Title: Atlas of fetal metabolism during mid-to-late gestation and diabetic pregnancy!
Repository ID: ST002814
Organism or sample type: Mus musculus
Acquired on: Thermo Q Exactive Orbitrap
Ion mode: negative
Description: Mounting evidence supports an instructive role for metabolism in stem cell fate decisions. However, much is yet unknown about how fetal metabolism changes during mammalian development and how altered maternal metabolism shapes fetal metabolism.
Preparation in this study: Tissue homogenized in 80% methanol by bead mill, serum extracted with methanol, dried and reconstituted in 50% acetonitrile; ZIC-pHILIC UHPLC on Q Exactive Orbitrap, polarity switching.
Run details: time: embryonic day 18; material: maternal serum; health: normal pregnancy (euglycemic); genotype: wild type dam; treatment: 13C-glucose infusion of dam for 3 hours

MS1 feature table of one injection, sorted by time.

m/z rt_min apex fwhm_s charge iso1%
218.9036 10.52 2.2e5 24 - -
232.8818 10.52 1.8e5 27 - -
96.9610 10.52 1.7e5 17 - -
503.9800 10.52 1.4e5 17 - -
194.9519 10.52 1.3e5 10 - -
183.9974 10.52 1.1e5 27 - -
182.9350 10.52 1.1e5 96 - -
96.9540 10.52 9.7e4 21 - -
466.9698 10.52 7.8e4 21 1 19
338.8526 10.52 6.3e4 21 - -
96.9529 10.52 6.1e4 17 - -
218.9117 10.52 4.3e4 21 - -
143.0696 10.52 3.9e4 390 - -
315.8741 10.52 3.7e4 17 - -
184.9321 10.52 3.7e4 74 - -
436.8191 10.52 3.6e4 14 - -
102.0365 10.52 3.4e4 387 - -
367.0084 10.52 3.0e4 37 - -
316.8795 10.52 3.0e4 21 - -
113.0227 10.52 2.0e4 377 - -
623.8975 10.52 2.0e4 17 - -
358.8665 10.52 1.8e4 27 - -
151.0382 10.52 1.7e4 117 - -
230.9847 10.52 1.4e4 40 - -
269.2108 10.52 1.4e4 34 - -
118.9403 10.58 3.7e5 31 - -
258.9904 10.58 2.1e5 23 1 10
308.0464 10.58 1.2e5 34 - -
456.8053 10.58 1.2e5 21 - -
168.0803 10.58 8.5e4 400 - -
177.0212 10.58 8.4e4 17 - -
183.0294 10.58 8.0e4 70 - -
172.9825 10.58 7.5e4 17 - -
352.8309 10.58 7.4e4 21 - -
394.9648 10.58 3.9e4 17 - -
488.9517 10.58 3.7e4 21 - -
472.7789 10.58 3.0e4 21 - -
129.0016 10.58 2.9e4 13 - -
142.0492 10.58 2.7e4 383 - -
246.9603 10.58 2.1e4 377 - -
288.9857 10.63 5.9e5 17 1 22
176.0177 10.63 3.5e5 17 - -
85.0277 10.63 3.0e5 26 - -
131.0243 10.63 2.0e5 17 - -
132.0276 10.63 1.0e5 17 - -
113.0136 10.63 8.8e4 10 - -
158.9328 10.63 7.4e4 10 - -
86.0310 10.63 6.1e4 17 - -
182.9504 10.63 3.4e4 54 - -
87.0345 10.63 2.2e4 17 - -
310.9675 10.69 4.1e5 20 1 20
87.0069 10.69 2.6e5 10 - -
190.9933 10.69 1.9e5 13 - -
249.1436 10.69 8.8e4 16 - -
182.9294 10.69 3.9e4 43 - -
128.0700 10.69 3.7e4 26 - -
129.0329 10.69 1.9e4 13 - -
107.0486 10.69 1.7e4 384 - -
191.0889 10.74 5.5e5 20 - -
372.9686 10.74 2.2e5 20 1 25
190.9826 10.74 2.1e5 13 1 22
191.0558 10.74 1.8e5 16 - -
190.9445 10.74 1.7e5 13 - -
371.9725 10.74 5.7e4 20 - -
312.9409 10.74 5.0e4 23 - -
116.0700 10.74 3.9e4 384 - -
505.0902 10.74 3.7e4 23 - -
184.9509 10.74 3.2e4 64 - -
128.0098 10.74 2.9e4 20 - -
232.9867 10.74 2.4e4 23 - -
205.1583 10.74 2.4e4 113 - -
183.1010 10.74 1.7e4 47 - -
160.0233 10.74 1.4e4 70 - -
407.0331 10.80 5.7e5 16 - -
294.9918 10.80 4.6e5 20 1 24
408.0364 10.80 3.1e5 16 1 31
113.0137 10.80 2.7e5 16 - -
192.0306 10.80 1.9e5 16 - -
421.0006 10.80 1.8e5 16 1 42
619.0343 10.80 1.7e5 16 - -
191.9496 10.80 1.7e5 20 - -
217.0142 10.80 1.6e5 16 1 21
192.0123 10.80 1.6e5 16 - -
503.0032 10.80 1.6e5 16 1 47
88.0103 10.80 1.2e5 16 - -
114.0171 10.80 1.2e5 16 - -
293.9959 10.80 1.2e5 20 1 16
620.0376 10.80 1.1e5 16 - -
147.0281 10.80 1.0e5 20 - -
621.0410 10.80 1.0e5 16 1 52
402.1053 10.80 9.1e4 16 1 38
183.0266 10.80 8.5e4 23 - -
406.9901 10.80 7.8e4 13 - -
95.0046 10.80 7.7e4 16 - -
425.0011 10.80 6.0e4 13 1 42
98.9652 10.80 5.2e4 360 - -
250.9850 10.80 4.9e4 16 - -
84.0200 10.80 4.7e4 13 - -
288.9949 10.80 4.4e4 16 - -
94.9913 10.80 3.9e4 20 - -
216.0186 10.80 3.8e4 13 - -
182.9785 10.80 3.6e4 16 - -
506.0125 10.80 3.5e4 16 - -
429.0143 10.80 3.5e4 20 - -
184.9336 10.80 3.4e4 23 - -
89.0137 10.80 3.3e4 23 - -
450.9459 10.80 3.3e4 20 - -
622.9599 10.80 3.2e4 16 - -
184.9883 10.80 3.1e4 67 - -
130.9969 10.80 3.1e4 16 - -
635.0074 10.80 2.9e4 13 - -
619.9891 10.80 2.8e4 16 - -
185.0247 10.80 2.6e4 57 - -
143.0108 10.80 2.3e4 64 - -
296.9812 10.80 1.9e4 20 - -
521.0536 10.80 1.9e4 13 - -
166.0646 10.80 1.7e4 162 - -
483.1071 10.80 1.7e4 13 - -
142.0856 10.80 1.6e4 95 - -
191.0437 10.85 4.3e5 13 - -
264.9507 10.85 1.4e5 30 - -
427.0081 10.85 1.2e5 20 - -
192.0482 10.85 1.1e5 23 - -
524.9861 10.85 7.9e4 20 1 47
408.9542 10.85 6.8e4 23 - -
428.0115 10.85 6.1e4 20 - -
330.9507 10.85 5.7e4 20 - -
505.0093 10.85 5.7e4 16 - -
175.0233 10.85 5.0e4 20 - -
616.1132 10.85 4.9e4 16 1 45
199.1687 10.85 4.7e4 400 - -
267.9608 10.85 4.4e4 37 - -
526.9479 10.85 4.2e4 16 - -
146.0230 10.85 4.2e4 394 - -
500.0817 10.85 3.9e4 20 - -
389.0586 10.85 3.8e4 20 - -
154.9968 10.85 3.7e4 16 - -
135.0435 10.85 3.4e4 390 - -
281.2665 10.85 3.4e4 176 - -
374.9575 10.85 3.3e4 23 - -
216.0102 10.85 2.6e4 34 - -
338.9866 10.85 2.5e4 16 - -
163.0595 10.85 2.3e4 61 - -
148.0316 10.85 2.3e4 16 - -
478.9587 10.85 2.2e4 13 - -
430.0178 10.85 2.1e4 16 - -
94.9688 10.85 2.1e4 70 - -
170.0807 10.85 2.0e4 71 - -
158.0805 10.85 1.6e4 81 - -
603.0651 10.85 1.4e4 13 - -
213.0001 10.90 5.4e5 37 1 22
189.1233 10.90 1.0e5 20 - -
228.9739 10.90 6.7e4 33 - -
169.0105 10.90 4.6e4 23 - -
448.9898 10.90 2.4e4 23 1 44
310.9770 10.96 2.2e5 37 1 26
234.9822 10.96 1.4e5 40 1 21
332.9587 10.96 9.0e4 27 1 22
184.9665 10.96 5.5e4 10 - -
424.0876 10.96 3.3e4 34 - -
250.9560 10.96 2.6e4 28 - -
348.9323 10.96 2.3e4 21 - -
347.0657 10.96 2.0e4 14 - -
131.0697 10.96 1.8e4 373 - -
370.9432 10.96 1.6e4 21 - -
131.0809 11.01 4.7e5 17 1 7
251.0401 11.01 1.4e5 17 - -
171.0733 11.01 7.2e4 14 - -
313.0637 11.01 4.9e4 58 - -
273.0221 11.01 3.6e4 14 - -
246.9904 11.01 3.2e4 21 - -
274.9750 11.01 3.1e4 28 - -
161.0916 11.01 2.9e4 21 - -
345.0895 11.01 2.0e4 14 - -
216.9175 11.01 1.6e4 53 - -
314.9040 11.01 1.6e4 76 - -
228.2035 11.01 1.6e4 324 - -
255.0560 11.01 1.6e4 14 - -
411.0412 11.01 1.5e4 48 - -
182.9543 11.07 8.4e4 86 - -
182.9965 11.07 2.9e4 37 - -
370.9981 11.07 2.2e4 14 - -
254.9119 11.07 2.0e4 86 - -
313.0143 11.07 1.6e4 17 - -
182.9265 11.07 1.4e4 25 - -
335.0454 11.07 1.4e4 83 - -
182.9905 11.19 1.0e5 54 - -
94.9889 11.19 2.1e4 113 - -
354.9407 11.19 1.6e4 49 - -
183.0275 11.25 1.0e5 35 - -
187.1186 11.25 5.2e4 24 - -
185.0269 11.25 3.6e4 117 - -
182.9374 11.31 1.0e5 18 - -
182.8950 11.31 7.6e4 28 - -
166.0497 11.31 2.8e4 187 - -
386.0315 11.37 8.7e4 18 - -
182.9869 11.37 7.7e4 18 - -
159.1122 11.42 1.6e5 18 1 7
279.0714 11.42 1.0e5 18 - -
199.1047 11.42 5.5e4 18 - -
